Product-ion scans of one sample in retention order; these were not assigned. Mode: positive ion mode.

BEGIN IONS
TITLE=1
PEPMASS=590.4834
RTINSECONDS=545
105.0000 45
105.0714 49
109.0623 44
184.8866 62
197.9779 46
262.1449 45
292.7211 48
294.1906 47
329.1553 45
445.2841 45
459.1617 45
521.4043 53
546.3596 53
547.3871 97
550.3864 47
551.4515 46
553.4724 44
568.4243 58
587.4009 83
587.5564 54
588.4101 100
588.7844 45
END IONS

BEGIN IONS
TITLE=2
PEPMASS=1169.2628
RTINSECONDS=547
80.0807 35
133.0942 29
158.9644 32
203.0987 33
216.9210 30
226.9520 100
259.1591 35
269.9910 32
286.1084 35
301.2197 30
357.1469 35
362.9373 35
381.3058 43
447.9051 33
471.7939 34
541.1102 36
553.3846 58
610.8787 29
685.4496 38
824.8654 29
964.6881 33
1167.2732 58
END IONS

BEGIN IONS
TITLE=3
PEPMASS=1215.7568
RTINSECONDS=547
158.9669 22
221.0916 24
226.9573 21
243.9451 26
259.1628 24
265.9679 23
266.9648 22
313.1791 76
427.9469 25
467.0960 28
542.1216 30
546.4335 21
553.3885 68
656.1263 23
673.8815 23
689.1228 23
786.8555 28
902.9406 23
1151.2666 33
1152.1832 26
1213.7410 28
1215.7545 100
END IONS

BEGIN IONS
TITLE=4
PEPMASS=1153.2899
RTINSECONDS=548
158.9668 13
221.0842 12
225.0721 13
226.9512 24
285.0257 12
299.0591 20
301.0508 19
330.7569 14
341.0430 15
355.0687 39
356.0687 17
357.0650 23
358.0674 16
360.0456 14
361.0256 14
371.1087 21
411.2009 13
448.0983 12
452.1139 12
1151.2830 72
1151.4142 22
1153.2783 100
END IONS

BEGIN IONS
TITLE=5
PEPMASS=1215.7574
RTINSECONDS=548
196.8817 46
228.9494 42
314.1891 51
326.9024 45
341.1974 42
371.0922 40
439.1945 54
541.1201 44
542.1391 50
553.3879 100
554.3932 63
556.4155 43
687.2596 58
699.7178 52
701.6777 44
745.7808 42
768.7117 71
804.6366 44
882.7341 50
1127.7449 42
1213.7108 76
1213.7604 53
END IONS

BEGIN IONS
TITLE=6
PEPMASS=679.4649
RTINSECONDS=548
129.9809 28
215.1076 29
226.9500 46
226.9577 28
247.2089 32
269.9586 29
274.2100 34
342.9422 34
383.1433 37
433.2171 28
439.2101 52
495.2668 79
496.2665 71
511.2762 33
551.3262 51
552.3394 38
567.3193 42
568.3005 28
607.3857 54
608.3863 52
677.4697 36
679.4551 100
END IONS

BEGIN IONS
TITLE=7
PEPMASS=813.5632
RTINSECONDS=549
107.9698 26
122.0988 24
151.1266 24
154.1017 24
226.9538 24
230.9959 22
243.1268 26
252.8707 26
269.0015 23
275.1932 22
293.1779 24
304.9032 23
402.9453 22
514.3708 22
605.5836 29
636.6015 24
688.4033 25
692.4247 24
769.4739 28
810.5590 23
811.5452 48
813.5521 100
END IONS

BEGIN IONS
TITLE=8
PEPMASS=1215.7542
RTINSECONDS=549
129.9855 29
197.9753 25
218.9251 31
226.9543 27
264.2018 29
313.1895 37
420.8885 31
425.1443 33
434.7390 24
468.0929 26
488.8755 32
537.3907 27
553.3776 51
554.3952 26
559.4260 25
672.3826 25
725.5547 34
765.9006 28
1211.6863 34
1212.4860 24
1213.7158 41
1215.7665 100
END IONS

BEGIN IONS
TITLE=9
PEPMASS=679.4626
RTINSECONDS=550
131.0883 22
161.1376 23
251.7800 28
307.1001 25
309.2663 27
318.1813 21
327.0704 36
378.3547 24
383.1665 21
384.1544 23
431.2271 20
435.2953 20
439.2009 38
495.2640 77
507.3443 22
515.9384 31
551.3332 82
552.3240 31
569.5167 22
648.3607 21
663.4625 21
679.4545 100
END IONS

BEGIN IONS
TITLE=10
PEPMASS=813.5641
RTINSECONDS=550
150.1275 13
158.9619 13
206.9633 13
220.1695 17
231.0926 13
250.1750 12
265.9709 13
268.8512 13
271.1765 13
341.0798 14
393.2361 13
426.2117 15
429.2742 15
454.4487 14
487.3890 12
609.8223 16
718.1323 12
726.1280 12
764.4742 12
771.5065 13
811.0289 17
813.5537 100
END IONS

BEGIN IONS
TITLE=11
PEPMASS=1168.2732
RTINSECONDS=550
90.9737 100
226.9572 96
313.1876 69
329.2385 65
358.8909 71
416.2328 92
420.8542 76
488.7961 78
515.7934 90
543.8180 78
546.3411 69
553.3836 63
575.4498 73
577.4663 65
668.7333 67
685.4139 78
700.6922 92
701.4405 80
708.6276 78
898.4857 82
918.0334 84
1081.5752 65
END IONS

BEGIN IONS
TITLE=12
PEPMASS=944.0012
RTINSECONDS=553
107.9635 36
136.9098 21
176.9728 25
179.9693 32
189.0551 32
226.9523 100
233.2183 30
260.8896 40
283.2576 24
306.8940 29
360.1172 26
404.0883 39
408.3081 38
494.7542 31
537.3994 27
557.5205 46
557.5722 32
565.4197 26
607.4357 24
704.4427 32
779.7762 24
868.6459 26
END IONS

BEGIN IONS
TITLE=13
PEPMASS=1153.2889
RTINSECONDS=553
149.0466 38
221.0858 34
242.9186 38
300.0707 38
343.0121 31
349.8802 32
356.0648 37
360.0303 37
389.8412 36
507.1166 37
514.4244 40
547.3956 38
674.8304 41
681.6879 38
686.2319 32
686.4457 36
720.5981 31
846.7708 39
1138.6760 32
1151.2614 64
1151.3079 86
1153.2798 100
END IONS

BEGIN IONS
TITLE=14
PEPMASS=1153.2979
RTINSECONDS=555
227.0530 23
234.0700 22
237.1035 26
291.0821 23
341.0245 20
366.6998 56
377.7583 45
388.7691 22
505.1182 29
525.4338 20
604.5254 29
648.5170 28
691.4188 27
699.5438 31
709.9152 24
714.4085 23
788.6770 21
803.3326 22
860.5989 20
1151.2954 100
1151.4004 22
1153.2810 43
END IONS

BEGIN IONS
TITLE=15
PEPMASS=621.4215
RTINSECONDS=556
155.0661 32
165.0925 35
204.1183 39
206.2365 24
242.8968 25
270.8683 25
272.0947 33
303.1018 27
307.2078 31
331.1151 24
337.1908 20
344.0154 20
362.2428 23
389.2519 32
435.1161 27
551.3577 24
566.3570 22
573.3315 20
580.4685 20
619.3989 22
619.8497 21
621.4181 100
END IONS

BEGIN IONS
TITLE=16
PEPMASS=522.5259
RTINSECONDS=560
94.1193 54
175.9918 100
194.9093 47
236.9441 48
250.9277 69
256.9657 51
258.8842 47
284.6963 58
297.0066 44
301.9144 49
313.2019 44
319.9323 56
341.2376 48
363.7861 47
364.3444 57
367.2983 44
406.8614 45
421.3276 55
454.9359 76
465.0657 59
480.7284 48
516.0596 44
END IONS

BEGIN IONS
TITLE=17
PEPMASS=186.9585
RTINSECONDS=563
95.1124 37
100.9346 28
100.9578 21
102.9502 30
105.9401 34
116.9722 26
118.9349 18
118.9696 100
122.0107 30
126.9467 36
126.9683 33
128.9672 27
150.9551 30
155.0565 21
156.0668 31
164.9774 24
178.9187 26
END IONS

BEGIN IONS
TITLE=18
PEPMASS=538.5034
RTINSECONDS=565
95.0076 50
108.9957 50
112.9878 53
124.1257 60
150.9697 63
198.9645 80
202.0533 73
264.2787 86
328.9237 67
331.0196 66
357.8880 53
395.4763 100
402.1496 53
424.4763 86
426.7534 71
432.2557 76
433.9705 70
434.9288 57
436.8361 57
451.4943 59
492.4143 57
525.9195 60
END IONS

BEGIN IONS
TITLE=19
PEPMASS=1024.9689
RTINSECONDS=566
216.9032 44
280.9339 32
414.8810 33
514.7939 52
525.1686 33
551.8947 37
604.6812 44
606.9198 50
639.7070 50
755.9232 46
767.2542 38
794.7913 33
808.7390 52
863.9114 62
864.0050 34
886.3431 34
915.3982 47
983.9893 38
1001.9388 100
1002.9496 55
1003.9408 46
1004.9310 80
END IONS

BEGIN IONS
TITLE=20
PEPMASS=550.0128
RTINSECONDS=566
75.9914 88
113.9652 82
115.9596 100
118.0012 62
119.9550 56
133.9697 62
145.9789 55
174.9897 66
184.1745 77
190.8979 55
194.9536 63
240.9278 56
321.8727 61
353.7246 60
365.7319 59
419.8537 57
438.8017 56
460.1424 60
470.7738 62
479.6506 57
509.7262 56
547.3298 59
END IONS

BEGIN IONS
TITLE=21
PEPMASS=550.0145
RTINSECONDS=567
95.0115 20
113.9657 23
115.9611 100
165.9527 21
176.9911 20
184.9614 19
193.9988 20
212.9932 21
224.9225 25
244.9107 19
250.9121 18
351.8331 20
354.8785 21
359.2750 21
371.7321 18
389.9390 18
395.4764 18
420.7637 24
445.7834 23
451.4870 23
453.9347 30
454.1255 21
END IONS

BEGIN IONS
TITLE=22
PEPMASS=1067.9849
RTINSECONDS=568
122.9622 48
132.9610 48
146.9689 36
147.9550 44
150.9966 66
157.9496 43
164.9820 100
174.9850 46
176.9797 85
366.1355 36
562.8380 44
650.4843 44
675.9932 38
904.5914 36
922.0275 61
978.9453 36
985.9258 38
1001.9638 46
1023.9439 35
1029.9415 41
1040.9482 38
1067.9718 37
END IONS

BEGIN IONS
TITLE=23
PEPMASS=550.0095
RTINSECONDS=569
115.9598 100
117.9600 22
133.9719 47
153.9853 27
173.1360 22
229.9223 28
242.1436 23
260.9569 22
288.9297 23
320.9238 36
330.9882 26
339.9445 23
340.8221 24
351.7773 23
383.2787 28
386.4677 31
419.6868 23
436.2458 30
462.1215 23
467.7175 22
513.2826 22
543.9639 37
END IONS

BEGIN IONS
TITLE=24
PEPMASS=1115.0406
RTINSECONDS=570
132.9702 6
146.9714 7
150.9796 6
176.0211 6
177.0283 10
193.1184 5
194.0345 100
195.0093 7
195.0385 11
196.0342 34
197.0323 5
198.0813 5
204.0365 7
520.8130 6
570.6845 10
572.1118 6
850.4864 5
866.9272 7
872.7266 7
922.0138 8
923.0017 5
944.5002 5
END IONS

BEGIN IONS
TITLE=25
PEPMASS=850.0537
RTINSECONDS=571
194.9786 17
299.9221 27
328.9707 18
339.0166 19
366.2651 23
377.8585 26
397.1445 17
563.9618 21
602.6227 23
610.0081 23
610.6718 20
662.6318 31
675.9664 24
703.1429 21
722.1207 17
730.7894 18
780.7481 17
783.6259 17
805.6745 17
808.0090 100
808.0918 23
820.5435 20
END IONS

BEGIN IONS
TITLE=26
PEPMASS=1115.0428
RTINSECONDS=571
58.0046 8
66.0479 11
90.0363 8
98.0344 12
130.9673 8
143.1124 12
153.0087 8
176.0181 7
190.0001 8
192.0203 10
194.0346 100
195.0355 16
196.0316 51
197.0155 9
197.0378 18
199.0974 8
570.9601 8
766.5875 8
782.4396 10
817.7125 8
921.9897 11
987.2388 8
END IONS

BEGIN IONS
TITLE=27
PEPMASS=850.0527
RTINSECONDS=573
108.0813 15
235.9676 18
337.9438 19
439.9902 17
454.9572 19
467.7345 20
501.2736 19
514.5593 18
543.1443 16
543.9306 18
543.9704 19
554.0102 22
563.9570 24
655.9747 18
675.9829 28
677.9974 21
686.5908 17
688.6314 16
751.5903 17
808.0006 100
808.9870 41
809.4809 20
END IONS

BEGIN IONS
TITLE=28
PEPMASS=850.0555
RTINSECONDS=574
183.0501 15
268.9129 11
288.9296 12
397.8430 11
412.9376 12
449.9323 14
451.9610 13
471.9451 12
529.7947 15
574.6329 12
582.7000 13
664.6213 15
675.9696 31
690.6753 12
692.6014 16
695.9937 11
735.8234 16
740.6470 15
789.8394 13
808.0048 100
808.9979 27
836.0090 14
END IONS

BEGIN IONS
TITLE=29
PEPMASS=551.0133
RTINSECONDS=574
84.8866 33
113.9653 34
115.9582 100
116.9636 60
119.9549 29
165.9425 31
167.9535 33
186.0376 31
200.9685 36
255.0460 40
337.9548 33
399.3847 33
424.3149 34
426.1166 32
433.9364 51
448.9070 31
458.3002 41
462.9839 36
472.1830 39
490.4644 39
495.5907 29
545.9543 32
END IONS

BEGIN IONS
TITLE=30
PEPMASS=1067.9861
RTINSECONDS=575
101.9409 37
104.9571 31
150.9893 30
164.9835 100
166.9825 33
174.9786 55
176.9716 30
291.1871 26
420.8822 20
475.7880 29
525.5977 27
559.9004 29
681.6768 28
748.8975 31
800.0128 28
836.2968 20
845.1780 21
852.7748 21
922.0216 21
939.0826 27
1001.9579 24
1041.9698 22
END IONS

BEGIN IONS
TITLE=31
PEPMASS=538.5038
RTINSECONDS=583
138.1562 37
140.1447 37
154.9996 36
193.9436 43
229.9290 37
245.1509 36
250.8867 45
250.9151 38
292.9049 45
295.2462 46
296.9174 54
296.9449 55
302.9702 63
386.4739 56
395.4807 49
404.9969 55
424.4710 100
451.4917 44
452.4987 40
453.9691 46
469.5057 47
474.9292 41
END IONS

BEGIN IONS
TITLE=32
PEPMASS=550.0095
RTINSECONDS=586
111.9768 29
113.9611 26
115.9606 100
118.9588 23
133.9674 23
182.9989 26
203.1214 34
237.9376 25
247.9312 31
250.9244 25
285.9064 23
318.9374 23
322.9379 27
358.3704 25
377.9322 26
379.9856 26
387.8315 24
395.4811 31
433.9557 26
453.9712 23
485.8693 25
523.9610 29
END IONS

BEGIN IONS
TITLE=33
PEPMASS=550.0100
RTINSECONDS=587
88.8768 32
113.9654 29
115.9608 100
133.9727 30
150.8330 31
166.0298 28
234.9692 28
236.9748 28
237.9716 28
247.9792 26
250.9151 30
321.9231 26
350.6624 26
365.9570 26
411.8427 26
431.4916 28
457.0105 27
473.7676 28
476.1662 41
476.2835 26
485.7950 27
543.9662 26
END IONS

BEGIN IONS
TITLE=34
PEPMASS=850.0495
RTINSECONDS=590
175.9891 15
246.9052 13
299.9705 15
379.0240 16
388.9730 13
397.3113 13
411.0350 13
411.9555 16
440.9643 13
443.1570 14
468.9062 12
489.2928 18
534.2156 13
538.1005 14
544.9550 12
675.9708 34
695.4119 13
751.6343 13
807.9984 100
808.9780 22
809.0850 14
810.0083 22
END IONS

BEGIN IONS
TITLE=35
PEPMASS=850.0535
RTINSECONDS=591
155.9848 14
175.9865 15
225.9357 15
314.0583 15
331.2164 13
348.8346 15
348.9796 16
385.9134 14
430.9041 13
451.9357 14
452.9602 14
474.2310 16
490.4294 16
505.9547 22
548.9721 14
587.8986 14
602.7354 15
691.2980 14
718.7130 14
807.2858 15
807.9946 100
808.9977 22
END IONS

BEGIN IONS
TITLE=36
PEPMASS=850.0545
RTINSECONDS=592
153.9879 13
183.9588 14
244.9235 14
338.9181 15
353.1377 19
379.0321 11
388.9850 16
409.0081 15
431.9295 13
451.9594 13
460.9802 11
473.8066 16
543.9848 14
544.1659 13
552.0451 14
607.9606 12
636.9775 16
675.9801 21
695.9846 11
734.7879 15
807.9959 100
809.0045 26
END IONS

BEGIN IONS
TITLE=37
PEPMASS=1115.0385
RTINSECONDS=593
65.0907 20
71.0853 24
133.8369 22
162.9921 16
170.1428 15
193.1075 18
193.1490 18
194.0351 100
195.0484 21
196.0353 49
197.0380 20
199.0069 16
216.0134 18
557.9999 21
599.3008 25
609.3600 22
921.9731 17
923.0026 18
979.9307 21
998.0126 15
1056.9742 28
1066.7675 18
END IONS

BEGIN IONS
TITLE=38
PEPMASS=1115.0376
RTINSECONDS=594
151.0116 17
176.0263 15
193.0578 15
194.0353 100
195.0366 18
196.0345 65
277.2107 13
339.8642 15
395.0656 13
448.8992 16
537.3996 13
680.8362 14
788.8954 16
824.5690 17
832.0039 13
852.0264 16
921.9210 18
922.0539 17
943.9633 13
979.9498 12
980.5792 14
1022.9778 13
END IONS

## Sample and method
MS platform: maXis
Dose: 10 µM
Run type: standard
Extract: methanol
Study: NIH Pharmacologically Active Library
Repository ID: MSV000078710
